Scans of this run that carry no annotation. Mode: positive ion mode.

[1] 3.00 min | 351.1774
tall (over 33%): 351.1772 235.0928
medium (8 to 33%): 349.1628 349.2008 293.1418 333.1736
short (up to 8%): 134.0649 277.1060 333.2030 236.0974 335.1835 229.0809 275.1371 249.1055 194.1388 315.2074 137.0569 179.1435

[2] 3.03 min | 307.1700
tall (over 33%): 305.1337 131.0464 107.0455 173.0934
medium (8 to 33%): 108.0465 159.0760 213.1125 133.0615 187.1102 291.1907 147.0806 223.0996 276.1569 134.0662 258.1100 175.0914 165.0904 187.0892

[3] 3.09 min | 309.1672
tall (over 33%): 309.1686
medium (8 to 33%): 307.1444
short (up to 8%): 307.2390 245.0475 291.1870 307.1834 291.1249 205.1197 134.1013 141.1108 263.1056 286.0785 85.0598 95.0846 145.0475 97.0972 146.0201 149.0544

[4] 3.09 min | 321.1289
tall (over 33%): 321.1310
medium (8 to 33%): 319.1145
short (up to 8%): 263.1280 238.0601 280.1180 171.0469 141.0900 134.0659 136.0814 172.1159 102.0948 159.1380 167.0678 220.1664 319.1833 133.0992 232.1076 211.0713

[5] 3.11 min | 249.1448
tall (over 33%): 249.1474
medium (8 to 33%): 107.0405
short (up to 8%): 174.1371 189.0380 195.0136 237.0823 147.0739 187.0215 160.9888 189.0917 111.0740 99.0776 145.0530 213.0452 199.0961 232.0779 199.8686 147.1128

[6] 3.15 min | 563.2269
tall (over 33%): 337.1047
medium (8 to 33%): 338.1096 249.1110
short (up to 8%): 133.0830 335.1838 249.1422 561.3435 337.1805 337.0599 177.1122 553.2303 337.2143 191.1011

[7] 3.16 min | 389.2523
tall (over 33%): 389.2498
short (up to 8%): 387.1632 339.1121 387.2234 240.1265 269.1880 333.1643 206.0864 181.0780 303.1611 140.0318 175.1145 353.2354 283.1158 106.0329 166.1352 265.0968 155.0645

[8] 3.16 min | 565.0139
tall (over 33%): 337.1032
medium (8 to 33%): 563.3607 563.2878 365.1331 252.1281 338.1088 191.7704 177.1116 314.1420 337.2010
short (up to 8%): 562.3550 244.1537 337.1700 335.1509 207.0646 249.1473 267.1252 321.0664

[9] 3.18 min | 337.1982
tall (over 33%): 337.1973
medium (8 to 33%): 335.1812
short (up to 8%): 179.1013 275.1194 335.1336 335.0852 236.1243 193.0896 319.1448 215.0616 135.0045 256.1071 315.0882 249.1201 277.1683 201.1353 239.1260 95.0433

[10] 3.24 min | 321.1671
tall (over 33%): 321.1670
medium (8 to 33%): 319.1829 203.0673 123.0347 319.1488 261.0989
short (up to 8%): 152.0625 293.1604 97.0602 161.0922 245.0647 205.1503 224.0334 243.1225 120.0123 168.0348 197.1191 207.1049

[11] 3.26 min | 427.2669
tall (over 33%): 427.2681
medium (8 to 33%): 425.2152
short (up to 8%): 367.2101 166.1220 351.2253 120.0942 199.1480 374.1684 384.2015 407.2204 229.0955 335.2155 248.1426 190.1189 302.6800 391.2643 107.0835 331.1632

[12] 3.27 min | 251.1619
tall (over 33%): 251.1600
short (up to 8%): 95.0307 189.0881 209.0960 119.0796 223.0847 119.0438 113.0549 165.0763 217.0579 240.0887 222.0082 203.9248 233.1244 121.0632 149.1089 151.1138 110.1008

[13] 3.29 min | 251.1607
tall (over 33%): 251.1613
short (up to 8%): 233.1483 245.0692 173.0821 187.0625 220.0874 137.0952 153.0696 138.0966 231.0465 174.0948 175.1126 247.0120 117.0763 222.0988 151.0751 215.0548 133.0829

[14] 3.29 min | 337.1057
tall (over 33%): 337.1045
medium (8 to 33%): 335.1829
short (up to 8%): 335.2420

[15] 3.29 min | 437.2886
tall (over 33%): 437.2862 435.2362 435.2631
short (up to 8%): 209.1146 399.2715 287.0891 363.6801 378.6516 337.2216 340.1866 203.0923 249.0454 297.0894 435.1310 234.0349 239.1233 265.1866 182.1541

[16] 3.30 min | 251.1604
tall (over 33%): 251.1612
short (up to 8%): 123.0768 201.1465 189.1708 95.0807 145.1025 205.0378 96.0848 136.0423 147.0129 249.1618 129.0888 232.0749 111.0739 139.1108 143.0820 234.1461 203.0603

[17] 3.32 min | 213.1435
tall (over 33%): 99.0380 201.0937 160.0732 210.1060 161.0194 157.0891 179.1030 196.0551 200.0875 83.0826 172.0725 134.0976 171.0308 105.0317

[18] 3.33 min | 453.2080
tall (over 33%): 451.2642 453.2121 335.1778
medium (8 to 33%): 393.2239 377.1918
short (up to 8%): 336.1795 151.0156 195.0948 265.1072 245.1393 255.1450 241.1731 269.1471 350.1976 121.1008 275.1131 371.2095 209.0778

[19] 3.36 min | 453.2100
tall (over 33%): 453.2094 451.2632
medium (8 to 33%): 335.1831
short (up to 8%): 393.2160 309.1664 225.1072 251.1285 273.0719 309.1319 435.2847 450.2958 414.1617 393.1533 394.2088 437.1022 261.1069 336.1758 363.2289

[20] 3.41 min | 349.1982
tall (over 33%): 349.1982
medium (8 to 33%): 347.1474 277.2172
short (up to 8%): 278.2230 295.2298 347.1081 331.1935 223.1304 211.1377 173.1131 139.1107 329.2290 332.2023 209.1533 115.0801 233.1142 275.1996 233.0839

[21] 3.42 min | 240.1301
tall (over 33%): 163.0729
medium (8 to 33%): 105.0288 117.0869 164.0762

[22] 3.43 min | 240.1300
tall (over 33%): 163.0727
medium (8 to 33%): 105.0286 117.0867 164.0750

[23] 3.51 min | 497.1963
tall (over 33%): 437.1804 495.3308 377.1570 495.1840 149.0553 453.2545
medium (8 to 33%): 209.1134 163.0713 223.1279 233.1211 400.1781 494.2471 494.2903 80.0207 261.1071 121.0931 275.1707 329.1642

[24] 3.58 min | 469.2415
tall (over 33%): 469.2415 467.2600
medium (8 to 33%): 466.2503 227.1280 189.1140 261.1180 339.0453 278.1944
short (up to 8%): 311.2153 347.1977 211.0741 417.2643 79.0581 367.1776 369.2010 317.0942 336.0806 105.0601

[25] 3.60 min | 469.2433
tall (over 33%): 469.2491 467.2188
medium (8 to 33%): 467.2575 466.2770 261.1092 125.0925 227.1240 171.1000 466.2433 312.1464 83.0430 229.1392 223.1378
short (up to 8%): 265.1415 315.1707 305.1119 314.1292 155.1058

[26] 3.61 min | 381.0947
tall (over 33%): 381.0948
medium (8 to 33%): 233.0755 379.2016
short (up to 8%): 147.1152 363.2160 379.1473 277.0930 289.1810 335.2200 263.9843 191.1062 157.0941 181.0491 358.2133 171.0313 329.2144 363.1832 171.1310

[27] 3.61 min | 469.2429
tall (over 33%): 469.2399
medium (8 to 33%): 467.2603 466.2465 467.2214 261.1033
short (up to 8%): 227.1266 319.1025 197.0949 467.1937 129.0648 211.1020 207.1031 466.2998 101.0555 201.1705 335.0941 351.9796 388.1950

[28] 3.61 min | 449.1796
tall (over 33%): 449.1770
medium (8 to 33%): 429.2503 447.2696 241.1405 447.2444 411.2373
short (up to 8%): 133.0594 227.1241 430.2504 333.0963 189.1102 259.1458 191.1043 125.0940 171.0977 203.1231 185.1149 233.1148

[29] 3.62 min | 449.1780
tall (over 33%): 449.1786
medium (8 to 33%): 429.2492
short (up to 8%): 447.2693 333.0928 241.1436 411.2410 447.2356 133.0620 245.1376 259.1497 227.1297 430.2632 447.3260 429.2085 189.1095 297.1450 125.0928 183.1028

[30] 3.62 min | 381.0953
tall (over 33%): 381.0923
medium (8 to 33%): 233.0761 379.2038 149.1260 201.0023
short (up to 8%): 279.9690 379.2756 335.2237 195.1159 336.2232 144.0728 153.0863 168.0609 328.1213 345.2149 321.1533 192.1257 209.1215

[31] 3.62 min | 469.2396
tall (over 33%): 469.2402
medium (8 to 33%): 466.2682 467.2284 233.0730 467.2578 293.1699
short (up to 8%): 349.1611 413.2408 268.1340 365.1386 416.1688 409.1652 432.2755 449.2548 261.1039 193.0756 420.2208 153.0176

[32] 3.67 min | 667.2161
tall (over 33%): 353.0999 337.1042
medium (8 to 33%): 354.1027 338.1110
short (up to 8%): 353.2251 665.3524

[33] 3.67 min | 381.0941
tall (over 33%): 381.0956
medium (8 to 33%): 379.2153 362.2228 254.0733
short (up to 8%): 365.1506 203.1167 379.2589 154.1178 363.2513 207.0925 307.1869 338.6895 343.2708 235.1230 203.1987 293.1649 325.2048 135.0856

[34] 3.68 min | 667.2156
tall (over 33%): 353.1010 337.1042
medium (8 to 33%): 354.1033 338.1082

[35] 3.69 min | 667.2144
tall (over 33%): 353.1000 337.1041
medium (8 to 33%): 354.1078 338.1102
short (up to 8%): 665.4348 351.1996 350.1995 664.3544 665.3865 665.3433 337.2358 355.1030 335.2107 509.2044 572.0518 283.1526 349.1947

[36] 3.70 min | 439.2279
tall (over 33%): 439.2302
medium (8 to 33%): 436.2750 437.2819 437.2176 437.1511
short (up to 8%): 177.1234 159.1132 221.1376 187.1082 95.0423 237.1676 321.1054 427.1216 321.1387 316.0558 434.7817 221.0722 149.0580

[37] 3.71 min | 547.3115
tall (over 33%): 337.1063
medium (8 to 33%): 545.3437 338.1062 213.1110 245.1415 511.2966 529.2934 233.0839 387.2097 359.2081 545.3044 475.2632
short (up to 8%): 383.1918 544.2225 531.3010 227.1296 544.2672 149.0582

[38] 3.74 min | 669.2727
tall (over 33%): 669.2721 337.1060 353.0996
medium (8 to 33%): 609.2548 354.1100 337.1971 338.1074 610.2515
short (up to 8%): 549.2245 667.3390 489.2137 355.1056 667.3757 429.1874 369.1754 666.4279 667.2949

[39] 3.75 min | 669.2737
tall (over 33%): 669.2734 337.1051
medium (8 to 33%): 353.1023 609.2529 610.2556 549.2258
short (up to 8%): 354.1085 338.1061 489.2034 169.0994 666.4387 667.3170 429.1914 667.3776 337.1935 666.3364 611.2560 351.2118

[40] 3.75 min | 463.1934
tall (over 33%): 463.1953
medium (8 to 33%): 461.2812
short (up to 8%): 255.1622 461.2173 227.1279 333.1729 425.2607 171.0141 372.0864 406.2707 296.0981 317.1752 341.1357 181.1195 135.1148 217.0950 429.1775 209.1185

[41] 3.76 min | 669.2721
tall (over 33%): 669.2738
medium (8 to 33%): 609.2513 337.1056
short (up to 8%): 549.2261 429.1886 227.1374 489.1992 667.3180 287.1642 357.1539 610.2552 353.2212 550.2395 565.2332 611.2371 667.3900 321.2016 353.1046

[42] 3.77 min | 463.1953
tall (over 33%): 463.1945
medium (8 to 33%): 461.2451
short (up to 8%): 461.2819 347.1111 435.2341 156.1093 443.2236 262.1069 233.0765 105.0661 275.1817 460.2909 151.0797 428.2028 460.2429 461.1726 307.1270 341.1639

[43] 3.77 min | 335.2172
tall (over 33%): 335.2220
medium (8 to 33%): 333.2055 279.2303
short (up to 8%): 109.0956 150.0570 301.1844 153.0565 240.1260 300.0939 301.1187 232.1007 149.0607 179.0176 155.0994 124.1236 171.1123 280.2428 318.1517

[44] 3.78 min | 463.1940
tall (over 33%): 463.1933
medium (8 to 33%): 461.2830
short (up to 8%): 461.2553 347.1110 293.2190 461.1833 167.0973 233.0773 389.2278 460.2829 460.3317 295.1129 403.1890 123.1132 181.0874 261.1757 298.1596 273.1497

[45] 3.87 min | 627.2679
tall (over 33%): 624.0359 627.2695
medium (8 to 33%): 625.3105 625.2432 625.3604 625.0426 227.1243 337.1039 338.1058 279.2317 439.1619 609.3207 623.9647 149.0580 439.2577 623.0079
short (up to 8%): 414.2231 624.3135

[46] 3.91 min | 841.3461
tall (over 33%): 841.3455 781.3207
medium (8 to 33%): 782.3336 721.3047
short (up to 8%): 839.4197 279.1761 661.2902 533.2680 722.3066 560.2856 215.1413 333.1677 481.2312 509.3106 335.2188 401.1955 523.3184 839.5372

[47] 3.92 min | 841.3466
tall (over 33%): 841.3440
medium (8 to 33%): 781.3226
short (up to 8%): 782.3276 721.2994 661.2888 783.3358 279.1689 481.2166 723.3109 601.2603 525.2810 551.6976 529.3266 497.1857 739.3350 183.1038 722.2950 527.3442

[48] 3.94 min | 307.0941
tall (over 33%): 307.0932
medium (8 to 33%): 305.1618 289.1721 291.1913 192.1086
short (up to 8%): 143.0789 290.2259 167.1392 268.0079 295.1980 165.0800 273.1800 277.0331 297.1747 205.1179 143.1042 171.1116 266.1843

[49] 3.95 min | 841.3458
tall (over 33%): 841.3458
medium (8 to 33%): 781.3264
short (up to 8%): 782.3235 721.3047 722.3105 661.2927 783.3617 339.1941 839.4733 541.2641 340.2020 279.1787 662.2921 383.1649 481.2178 181.0811 837.4545 236.1470

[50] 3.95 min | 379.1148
tall (over 33%): 379.1162
medium (8 to 33%): 377.2318 363.2238 247.1268 357.2042
short (up to 8%): 195.0365 209.1290 195.0805 81.0670 183.1375 257.1118 270.1310 123.0761 155.1124 211.1354 213.1583 315.2110 355.1882

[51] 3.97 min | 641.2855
tall (over 33%): 641.2822 453.1750
medium (8 to 33%): 639.3306 471.1866 454.1818 227.1244 337.1077
short (up to 8%): 301.1021 638.4048 638.3398 472.2003 596.3569 455.2258 89.0530 516.1784 337.2344 147.1207 338.1154

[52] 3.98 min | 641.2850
tall (over 33%): 641.2814
medium (8 to 33%): 453.1762 639.3730 454.1878 639.3482 228.1310 639.2667 411.2142 197.1195 227.0591 283.1539 342.1427 333.2006 603.4030 472.1880 337.1047 453.2396 471.1898

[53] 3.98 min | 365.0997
tall (over 33%): 365.0996
short (up to 8%): 198.9982 180.9856 320.1340 311.1164 321.1776 363.2447 243.1070 363.2119 165.0851 95.0878 215.0447 270.0438 363.1490 187.1122 233.0813 235.0862 268.0932

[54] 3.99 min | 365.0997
tall (over 33%): 365.1029
medium (8 to 33%): 180.9870
short (up to 8%): 363.2057 363.2451 211.0922 195.0989 285.1283 255.0638 198.9975 243.0953 348.1802 363.1762 197.1165 152.9929 311.1151 123.1128 277.1648 313.1446

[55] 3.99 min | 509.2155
tall (over 33%): 509.2172
medium (8 to 33%): 507.3130
short (up to 8%): 163.0772 167.0883 181.0816 491.3042 259.1630 292.1543 218.1258 489.2678 85.0597 233.0734 251.1675 506.3229 276.1805 257.7377 317.1726 105.0641

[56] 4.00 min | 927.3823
tall (over 33%): 927.3823
medium (8 to 33%): 867.3670
short (up to 8%): 868.3586 807.3354 869.3734 509.2159 687.3053 170.1091 305.1963 748.3593 438.1924 747.3223 924.5026 437.1891 809.3453 425.2339 611.2820 508.2358

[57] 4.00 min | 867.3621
tall (over 33%): 867.3617
medium (8 to 33%): 807.3481
short (up to 8%): 437.1852 808.3367 865.5219 537.3096 809.3323 455.2713 747.3116 416.7312 416.6537 177.0611 598.2712 509.2126 545.3724 283.1687 465.2063 282.1356

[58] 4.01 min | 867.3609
tall (over 33%): 867.3624
medium (8 to 33%): 453.1667 807.3402 437.1934
short (up to 8%): 747.3121 687.3026 451.3164 449.2473 454.1661 259.1579 445.2188 823.9144 455.1917 245.1340 453.2392 451.2771 623.4589 425.2285

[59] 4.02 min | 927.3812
tall (over 33%): 927.3797
medium (8 to 33%): 867.3604
short (up to 8%): 868.3705 807.3438 437.1943 808.3397 869.3606 923.5389 306.1920 687.2932 305.1915 747.3056 567.2506 507.2386 743.5312 480.1466 498.2906 627.2766

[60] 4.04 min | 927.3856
tall (over 33%): 927.3817
medium (8 to 33%): 867.3649
short (up to 8%): 868.3652 807.3395 687.2999 747.3052 437.1936 808.3471 567.2514 925.3840 923.5295 869.3734 305.1678 925.5178 366.2181 219.1230 923.4831 169.0708

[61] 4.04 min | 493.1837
tall (over 33%): 493.1817
medium (8 to 33%): 491.2622 491.3085 491.2307 143.1031
short (up to 8%): 461.2802 490.3513 337.1052 490.8079 265.1414 194.0938 334.6514 318.2478 348.1522 356.6632 417.2769 151.0751 225.1520

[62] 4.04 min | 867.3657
tall (over 33%): 867.3688
medium (8 to 33%): 807.3339 247.1465 808.3345 557.2808
short (up to 8%): 511.3325 863.4499 453.1920 747.3237 525.6702 569.2961 686.3174 863.5322 648.7946 841.1850 417.2431 551.2716 251.1951

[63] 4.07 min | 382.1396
tall (over 33%): 382.1364 213.0348
medium (8 to 33%): 335.1447 339.3498 214.0361 289.0993 293.2101
short (up to 8%): 189.1106 337.1810 355.2371 255.0921 334.9740 280.1148 291.1972 307.1984 165.9933 233.0613 139.1115

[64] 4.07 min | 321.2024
tall (over 33%): 321.2023
medium (8 to 33%): 319.1918
short (up to 8%): 141.0890 303.2260 295.0995 295.1598 230.1385 241.1433 147.1124 183.1365 123.0766 222.0308 127.0730 277.1378 287.1176 259.1702 227.0588 152.0983

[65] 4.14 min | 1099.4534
tall (over 33%): 1099.4562
short (up to 8%): 1039.4424 1040.4460 859.3774 1047.4128 598.3209 958.4633 1041.4573 597.3067 966.4572 919.3896 266.1434 825.4057 183.1385 599.2711 1055.0559 131.0464 814.8248

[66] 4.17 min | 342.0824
tall (over 33%): 149.0567 283.0246 105.0289
medium (8 to 33%): 342.0848 163.0738 239.0024 284.0262 265.0165 106.0322 340.1096 150.0604 267.0156
short (up to 8%): 212.9830 285.0288 194.9731 220.9859 281.0309 182.9736

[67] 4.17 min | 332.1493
tall (over 33%): 149.0567
medium (8 to 33%): 150.0604
short (up to 8%): 105.0288

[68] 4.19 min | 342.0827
tall (over 33%): 149.0572 105.0287 283.0258
medium (8 to 33%): 342.0788 163.0738 265.0156 285.0298 238.9988 150.0594 281.0288 284.0273
short (up to 8%): 106.0333 182.9697 196.9506 220.9881 340.1125 212.9850 267.0160

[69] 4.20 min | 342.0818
tall (over 33%): 105.0288 163.0725 283.0251 149.0565
medium (8 to 33%): 265.0176 238.9974 284.0234 340.1167 106.0305 339.2567 340.2486 153.0941
short (up to 8%): 229.0658 287.0200 260.1376 162.0697 340.1529 342.0828

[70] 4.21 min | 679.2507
tall (over 33%): 365.1358 337.1056
medium (8 to 33%): 366.1419 338.1101
short (up to 8%): 363.1230 677.4263 365.2234 339.1147 367.1783

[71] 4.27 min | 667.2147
tall (over 33%): 337.1042
medium (8 to 33%): 338.1082 353.0995
short (up to 8%): 337.2352 339.2546 373.2222 335.2173 354.1036 233.0733

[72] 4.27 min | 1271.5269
tall (over 33%): 1271.5273
short (up to 8%): 1211.5060 1151.4841 1091.4777 1212.4919 1213.5145 1031.4614 1257.8629 1152.4846 1031.4242 1212.5603 1226.3613 1254.6287 1214.4862 1269.6758 589.3071 1267.5488 300.0651

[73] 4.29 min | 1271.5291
tall (over 33%): 1271.5266
short (up to 8%): 1211.5094 1212.5099 1151.4789 1152.5005 1269.7622 447.3421 633.3342 907.4622 972.4111 855.3740 1213.5453 710.7153 161.0605 343.2255 1091.5084 295.0433 906.8459

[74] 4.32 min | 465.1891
tall (over 33%): 465.1917
medium (8 to 33%): 463.1722 463.2837 447.3246
short (up to 8%): 326.1794 463.2410 311.2010 389.2841 316.1220 324.1250 232.0998 296.1404 393.1995 429.2997 387.2584 419.3398 263.9548 293.2082

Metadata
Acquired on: maXis
Run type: blank
Data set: DrugMetabolism
